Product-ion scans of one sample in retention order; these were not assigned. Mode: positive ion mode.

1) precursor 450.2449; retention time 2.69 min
[[366.204]=31 | [309.184]=13 | [283.126]=16 | [273.140]=13 | [269.150]=23 | [256.137]=14 | [255.131]=66 | [251.141]=21 | [249.122]=10 | [237.122]=38 | [235.107]=33 | [221.128]=42 | [208.116]=17 | [207.112]=100 | [174.075]=46 | [156.062]=11 | [109.026]=15 | [86.096]=11]

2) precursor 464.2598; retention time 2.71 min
[[410.228]=21 | [380.222]=30 | [287.159]=13 | [279.132]=16 | [269.148]=100 | [261.122]=13 | [251.139]=38 | [249.121]=29 | [221.129]=80 | [206.103]=19 | [198.113]=27 | [189.094]=13 | [188.092]=80 | [170.082]=28 | [154.085]=24 | [152.071]=18 | [143.117]=20 | [109.028]=13]

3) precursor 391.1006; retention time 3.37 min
[[391.100]=100 | [373.093]=2 | [348.109]=2 | [347.105]=2 | [265.096]=2 | [229.156]=12 | [211.143]=2 | [195.111]=2 | [185.042]=9 | [167.116]=2 | [167.068]=2 | [163.108]=2 | [152.106]=5 | [136.074]=7 | [136.042]=2 | [135.095]=2 | [120.080]=2 | [70.062]=2]

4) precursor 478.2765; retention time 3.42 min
[[395.237]=12 | [394.236]=28 | [323.196]=8 | [301.176]=14 | [284.169]=8 | [283.165]=48 | [265.154]=39 | [263.138]=25 | [236.149]=15 | [235.144]=100 | [212.127]=13 | [206.104]=8 | [188.092]=61 | [170.081]=17 | [157.134]=11 | [152.068]=17 | [122.060]=14 | [109.028]=11]

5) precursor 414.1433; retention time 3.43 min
[[412.137]=10 | [286.107]=7 | [268.098]=4 | [253.069]=8 | [235.058]=6 | [216.121]=31 | [202.106]=10 | [189.054]=6 | [177.055]=4 | [159.064]=8 | [145.050]=4 | [127.037]=10 | [123.116]=8 | [111.044]=5 | [110.032]=9 | [109.028]=100 | [81.033]=5]

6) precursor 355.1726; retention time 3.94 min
[[355.173]=100 | [353.152]=1 | [311.173]=2 | [234.149]=4 | [216.138]=2 | [203.052]=5 | [188.142]=1 | [174.127]=2 | [147.043]=5 | [144.100]=2 | [131.049]=1 | [130.085]=4 | [112.075]=1 | [109.030]=1 | [105.069]=3 | [103.052]=2 | [96.043]=3 | [86.094]=1]

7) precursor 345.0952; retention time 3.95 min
[[345.095]=11 | [258.047]=14 | [257.041]=100 | [184.094]=5 | [183.092]=6 | [170.095]=6 | [168.079]=5 | [163.073]=7 | [159.097]=5 | [158.096]=28 | [149.018]=6 | [144.084]=6 | [143.073]=6 | [141.101]=5 | [137.059]=7 | [105.033]=6]

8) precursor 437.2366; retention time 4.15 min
[[437.237]=64 | [435.198]=75 | [417.262]=5 | [399.251]=15 | [381.235]=6 | [351.230]=24 | [325.156]=21 | [324.153]=100 | [286.164]=7 | [278.148]=12 | [231.139]=9 | [230.138]=49 | [212.129]=12 | [212.074]=5 | [211.069]=58 | [196.133]=8 | [164.108]=8 | [160.132]=8]

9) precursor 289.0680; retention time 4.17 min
[[193.073]=6 | [189.054]=8 | [185.057]=5 | [164.081]=5 | [163.075]=51 | [147.047]=4 | [135.079]=100 | [133.063]=5 | [121.063]=4 | [120.080]=8 | [117.069]=5 | [107.085]=4]

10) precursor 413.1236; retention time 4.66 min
[[190.058]=16 | [189.054]=100 | [163.075]=25 | [161.058]=9 | [135.078]=22 | [133.064]=5 | [119.049]=25]

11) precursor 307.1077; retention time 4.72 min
[[263.082]=8 | [248.089]=21 | [247.086]=100 | [220.094]=4 | [219.092]=12 | [185.069]=10 | [167.060]=5]

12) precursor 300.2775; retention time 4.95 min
[[250.079]=16 | [249.075]=96 | [153.053]=8 | [149.013]=6 | [139.037]=25 | [134.095]=5 | [131.002]=5 | [124.050]=8 | [112.046]=5 | [111.043]=31 | [110.030]=8 | [109.027]=100 | [97.064]=5 | [81.033]=9]

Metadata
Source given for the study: food metagenome
MS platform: maXis
Study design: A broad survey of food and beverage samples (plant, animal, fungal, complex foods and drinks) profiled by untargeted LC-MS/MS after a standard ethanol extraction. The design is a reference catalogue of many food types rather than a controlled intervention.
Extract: ethanol-water (9:1)
Method: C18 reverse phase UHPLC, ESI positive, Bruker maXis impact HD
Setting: liquid
Food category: food_source_plant
Material: Vinegar
Dataset: GFOP - Food - Beverage - Data set 1
Repository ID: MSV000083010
